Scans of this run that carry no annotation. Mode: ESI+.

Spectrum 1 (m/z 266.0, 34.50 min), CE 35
Peak m/z,Abundance [%]
249.0,100

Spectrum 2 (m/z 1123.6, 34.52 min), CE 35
Peak m/z,Abundance [%]
994.6,7
995.6,4
1037.6,3
1065.6,100
1066.6,60
1067.7,17
1095.7,3
1105.6,22
1106.7,14
1107.7,4

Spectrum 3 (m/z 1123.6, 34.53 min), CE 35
Peak m/z,Abundance [%]
994.6,9
995.6,4
1037.6,3
1065.6,100
1066.6,64
1067.6,19
1095.7,3
1105.7,26
1106.7,15
1107.6,4

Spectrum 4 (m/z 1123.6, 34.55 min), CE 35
Peak m/z,Abundance [%]
994.6,8
995.7,4
1037.6,3
1065.6,100
1066.6,62
1067.7,18
1095.6,4
1105.6,23
1106.7,16
1107.7,5

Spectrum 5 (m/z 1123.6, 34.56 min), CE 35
Peak m/z,Abundance [%]
994.5,7
995.6,6
1037.6,4
1065.6,100
1066.6,65
1067.7,20
1095.6,3
1105.6,24
1106.6,15
1107.6,4

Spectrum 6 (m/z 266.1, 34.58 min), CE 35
Peak m/z,Abundance [%]
249.1,100

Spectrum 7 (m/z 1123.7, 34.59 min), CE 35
Peak m/z,Abundance [%]
994.6,8
995.6,5
1037.6,3
1065.6,100
1066.6,62
1067.7,21
1095.6,3
1105.6,22
1106.7,15
1107.6,5

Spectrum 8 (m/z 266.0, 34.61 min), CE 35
Peak m/z,Abundance [%]
249.0,100

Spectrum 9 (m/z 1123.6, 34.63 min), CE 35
Peak m/z,Abundance [%]
863.5,4
994.6,8
995.6,4
1065.6,100
1066.6,66
1067.7,21
1095.6,4
1105.6,24
1106.6,18
1107.7,4

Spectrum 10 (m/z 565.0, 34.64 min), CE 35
Peak m/z,Abundance [%]
287.2,11
419.1,8
433.0,100
434.0,4

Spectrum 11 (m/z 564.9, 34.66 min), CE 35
Peak m/z,Abundance [%]
287.1,11
419.1,7
433.0,100
434.0,7

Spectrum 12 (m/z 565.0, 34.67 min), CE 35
Peak m/z,Abundance [%]
287.1,9
419.0,8
433.0,100
434.0,3

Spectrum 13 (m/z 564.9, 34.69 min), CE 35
Peak m/z,Abundance [%]
287.1,11
419.1,8
433.0,100
434.0,3

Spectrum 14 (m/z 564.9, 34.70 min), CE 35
Peak m/z,Abundance [%]
287.1,12
419.1,6
433.0,100
434.0,3

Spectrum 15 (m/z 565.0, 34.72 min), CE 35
Peak m/z,Abundance [%]
287.1,9
419.1,6
433.0,100
434.0,5

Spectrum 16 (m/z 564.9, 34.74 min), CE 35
Peak m/z,Abundance [%]
287.1,10
419.0,8
432.9,100
434.0,3

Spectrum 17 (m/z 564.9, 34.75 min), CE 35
Peak m/z,Abundance [%]
287.1,12
419.0,8
433.0,100
434.1,5

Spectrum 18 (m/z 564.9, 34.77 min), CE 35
Peak m/z,Abundance [%]
287.1,11
419.0,7
433.0,100
434.1,2

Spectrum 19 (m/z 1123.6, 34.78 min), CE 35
Peak m/z,Abundance [%]
994.6,6
995.6,4
1037.7,4
1065.6,100
1066.6,67
1067.7,17
1095.6,4
1105.6,25
1106.7,17
1107.8,4

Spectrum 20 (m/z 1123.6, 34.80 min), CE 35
Peak m/z,Abundance [%]
994.5,6
995.5,5
1037.6,3
1065.6,100
1066.6,58
1067.6,18
1095.6,4
1105.7,20
1106.6,13
1107.7,5

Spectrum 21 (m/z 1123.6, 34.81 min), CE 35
Peak m/z,Abundance [%]
994.6,9
995.6,4
1037.7,4
1065.6,100
1066.7,63
1067.7,21
1095.7,4
1105.7,24
1106.7,16
1107.8,7

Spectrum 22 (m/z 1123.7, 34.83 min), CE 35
Peak m/z,Abundance [%]
994.5,7
995.6,5
1037.7,3
1065.7,100
1066.6,59
1067.7,22
1095.6,4
1105.7,23
1106.7,17
1107.7,5

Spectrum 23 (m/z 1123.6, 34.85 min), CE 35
Peak m/z,Abundance [%]
994.6,7
995.6,3
1037.8,3
1065.7,100
1066.6,56
1067.7,18
1095.6,3
1105.6,22
1106.7,16
1107.6,5

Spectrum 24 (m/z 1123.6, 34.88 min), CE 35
Peak m/z,Abundance [%]
994.6,7
995.7,5
1037.6,3
1065.6,100
1066.6,63
1067.6,19
1095.7,4
1105.6,26
1106.6,17
1107.8,4

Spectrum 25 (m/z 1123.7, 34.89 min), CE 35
Peak m/z,Abundance [%]
994.6,8
995.5,4
1037.7,3
1065.6,100
1066.7,64
1067.7,22
1095.6,3
1105.7,26
1106.7,16
1107.6,6

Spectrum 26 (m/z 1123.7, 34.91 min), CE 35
Peak m/z,Abundance [%]
994.6,8
995.6,5
1037.6,5
1065.6,100
1066.6,64
1067.7,20
1095.6,3
1105.6,23
1106.6,19
1107.7,6

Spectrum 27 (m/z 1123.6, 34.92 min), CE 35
Peak m/z,Abundance [%]
994.6,8
995.6,5
1037.6,4
1065.6,100
1066.6,57
1067.7,17
1095.6,4
1105.6,25
1106.7,16
1107.7,4

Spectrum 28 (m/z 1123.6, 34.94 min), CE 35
Peak m/z,Abundance [%]
994.6,9
995.6,4
1037.7,3
1065.7,100
1066.6,62
1067.7,20
1095.7,3
1105.7,24
1106.7,15
1107.7,4

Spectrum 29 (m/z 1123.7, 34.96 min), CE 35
Peak m/z,Abundance [%]
994.6,8
995.6,4
1037.6,3
1038.6,3
1065.6,100
1066.6,59
1067.7,20
1105.6,22
1106.6,15
1107.7,6

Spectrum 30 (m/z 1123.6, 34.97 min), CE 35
Peak m/z,Abundance [%]
994.6,7
995.6,4
1037.6,3
1065.6,100
1066.7,59
1067.6,18
1095.6,3
1105.7,23
1106.7,14
1107.7,5

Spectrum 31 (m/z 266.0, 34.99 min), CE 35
Peak m/z,Abundance [%]
249.0,100

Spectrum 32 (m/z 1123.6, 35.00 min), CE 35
Peak m/z,Abundance [%]
994.6,7
995.6,5
1065.6,100
1066.6,60
1067.7,17
1095.6,3
1096.6,3
1105.6,24
1106.6,15
1107.7,4

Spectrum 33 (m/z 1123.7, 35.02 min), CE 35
Peak m/z,Abundance [%]
994.5,8
995.6,4
1037.6,4
1065.6,100
1066.6,60
1067.8,19
1095.6,4
1105.7,18
1106.7,15
1107.7,5

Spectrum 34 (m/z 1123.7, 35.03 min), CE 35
Peak m/z,Abundance [%]
994.5,8
995.6,4
1037.6,4
1065.5,100
1066.6,57
1067.7,19
1095.5,4
1105.6,23
1106.7,16
1107.8,5

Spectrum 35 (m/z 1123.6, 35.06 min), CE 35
Peak m/z,Abundance [%]
994.5,8
995.6,5
1037.7,3
1065.6,100
1066.6,63
1067.6,17
1095.6,3
1105.6,23
1106.7,15
1107.7,5

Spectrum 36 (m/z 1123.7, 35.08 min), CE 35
Peak m/z,Abundance [%]
994.6,7
995.6,5
1037.6,4
1065.6,100
1066.6,59
1067.8,20
1095.7,4
1105.7,22
1106.6,15
1107.6,5

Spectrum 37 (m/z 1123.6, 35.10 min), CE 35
Peak m/z,Abundance [%]
994.6,7
995.6,4
1037.6,3
1065.6,100
1066.6,58
1067.6,18
1095.6,4
1105.7,26
1106.6,14
1107.8,4

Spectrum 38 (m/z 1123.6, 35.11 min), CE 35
Peak m/z,Abundance [%]
994.6,7
995.6,5
1037.6,4
1065.6,100
1066.6,58
1067.7,20
1095.6,3
1105.6,25
1106.6,15
1107.8,6

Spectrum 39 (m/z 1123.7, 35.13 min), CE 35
Peak m/z,Abundance [%]
994.6,6
995.6,4
1037.6,3
1065.6,100
1066.6,66
1067.7,21
1095.5,3
1105.6,26
1106.6,13
1107.6,6

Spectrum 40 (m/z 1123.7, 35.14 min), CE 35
Peak m/z,Abundance [%]
994.6,9
995.6,4
1037.6,4
1065.7,100
1066.6,63
1067.7,22
1095.6,4
1105.6,24
1106.7,16
1107.9,3

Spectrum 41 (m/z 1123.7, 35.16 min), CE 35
Peak m/z,Abundance [%]
994.5,7
995.7,4
1038.6,3
1065.6,100
1066.6,59
1067.6,21
1095.6,3
1105.7,25
1106.7,14
1107.8,7

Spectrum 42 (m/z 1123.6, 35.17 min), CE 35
Peak m/z,Abundance [%]
994.6,8
995.6,5
1037.7,3
1065.6,100
1066.6,64
1067.7,20
1095.5,3
1105.6,24
1106.7,15
1107.8,5

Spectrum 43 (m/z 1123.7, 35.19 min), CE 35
Peak m/z,Abundance [%]
994.6,8
995.6,4
1037.7,4
1065.6,100
1066.6,59
1067.7,20
1095.6,4
1105.6,24
1106.6,18
1107.6,4

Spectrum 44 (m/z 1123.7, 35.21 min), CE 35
Peak m/z,Abundance [%]
994.6,6
995.7,4
1037.6,3
1065.6,100
1066.7,57
1067.6,21
1095.7,3
1105.7,24
1106.7,14
1107.9,4

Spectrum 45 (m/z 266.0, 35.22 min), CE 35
Peak m/z,Abundance [%]
249.1,100

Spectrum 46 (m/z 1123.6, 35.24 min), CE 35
Peak m/z,Abundance [%]
863.4,4
994.5,8
995.6,4
1065.6,100
1066.6,61
1067.7,20
1095.6,3
1105.7,24
1106.6,14
1107.7,7

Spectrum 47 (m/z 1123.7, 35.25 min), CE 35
Peak m/z,Abundance [%]
994.6,7
995.7,3
1037.6,3
1065.6,100
1066.6,65
1067.7,21
1095.6,3
1105.6,24
1106.7,16
1107.7,4

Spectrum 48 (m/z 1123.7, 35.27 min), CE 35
Peak m/z,Abundance [%]
994.6,7
995.6,4
1037.8,3
1065.6,100
1066.7,56
1067.6,19
1095.7,4
1105.6,24
1106.7,12
1107.7,6

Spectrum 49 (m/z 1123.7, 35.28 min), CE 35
Peak m/z,Abundance [%]
994.7,8
995.6,4
1037.6,3
1065.6,100
1066.6,64
1067.7,19
1095.6,3
1105.6,21
1106.7,14
1107.6,5

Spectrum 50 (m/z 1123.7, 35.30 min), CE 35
Peak m/z,Abundance [%]
994.7,9
995.6,5
1037.6,3
1065.6,100
1066.6,67
1067.7,17
1095.6,3
1105.6,22
1106.6,14
1107.8,5

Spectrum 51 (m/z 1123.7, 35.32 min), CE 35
Peak m/z,Abundance [%]
994.6,7
995.6,5
1037.6,3
1065.6,100
1066.6,58
1067.7,22
1095.6,4
1105.6,23
1106.7,14
1107.8,5

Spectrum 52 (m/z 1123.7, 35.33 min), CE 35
Peak m/z,Abundance [%]
994.6,6
995.5,5
1037.6,4
1038.7,3
1065.6,100
1066.7,59
1067.6,19
1105.7,23
1106.7,16
1107.6,5

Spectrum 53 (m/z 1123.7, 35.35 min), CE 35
Peak m/z,Abundance [%]
994.6,7
995.6,5
1037.6,3
1065.7,100
1066.6,61
1067.6,17
1095.6,4
1105.6,25
1106.7,15
1107.7,5

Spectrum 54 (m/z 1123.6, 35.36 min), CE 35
Peak m/z,Abundance [%]
994.5,9
995.6,4
1037.6,3
1065.6,100
1066.6,71
1067.7,22
1095.6,3
1105.6,26
1106.7,16
1107.8,6

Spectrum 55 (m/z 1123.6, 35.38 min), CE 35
Peak m/z,Abundance [%]
994.6,8
995.6,4
1037.6,4
1065.6,100
1066.6,61
1067.6,19
1095.6,4
1105.6,24
1106.7,18
1107.7,6

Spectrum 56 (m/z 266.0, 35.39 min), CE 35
Peak m/z,Abundance [%]
249.0,100

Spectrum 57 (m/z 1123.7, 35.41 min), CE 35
Peak m/z,Abundance [%]
994.6,7
995.6,6
1037.6,3
1065.6,100
1066.6,59
1067.6,19
1095.5,3
1105.6,22
1106.7,15
1107.8,5

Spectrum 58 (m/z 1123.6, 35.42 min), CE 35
Peak m/z,Abundance [%]
994.6,8
995.6,4
1037.7,4
1065.6,100
1066.6,64
1067.6,19
1095.6,3
1105.6,24
1106.6,16
1107.7,5

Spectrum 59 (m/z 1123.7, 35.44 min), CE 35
Peak m/z,Abundance [%]
994.6,8
995.6,5
1037.7,4
1065.6,100
1066.6,62
1067.6,22
1095.6,3
1105.6,22
1106.7,18
1107.7,5

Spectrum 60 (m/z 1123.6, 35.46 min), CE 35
Peak m/z,Abundance [%]
994.6,8
995.5,5
1037.7,3
1065.6,100
1066.6,67
1067.6,20
1095.6,4
1105.6,26
1106.7,16
1107.8,5

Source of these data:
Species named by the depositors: Lotus japonicus
Acquired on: LTQ-FT (Thermo Fisher Scientific)
Sample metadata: ecotype: MG-20; organism: Lotus japonicus; tissue: stem
Study: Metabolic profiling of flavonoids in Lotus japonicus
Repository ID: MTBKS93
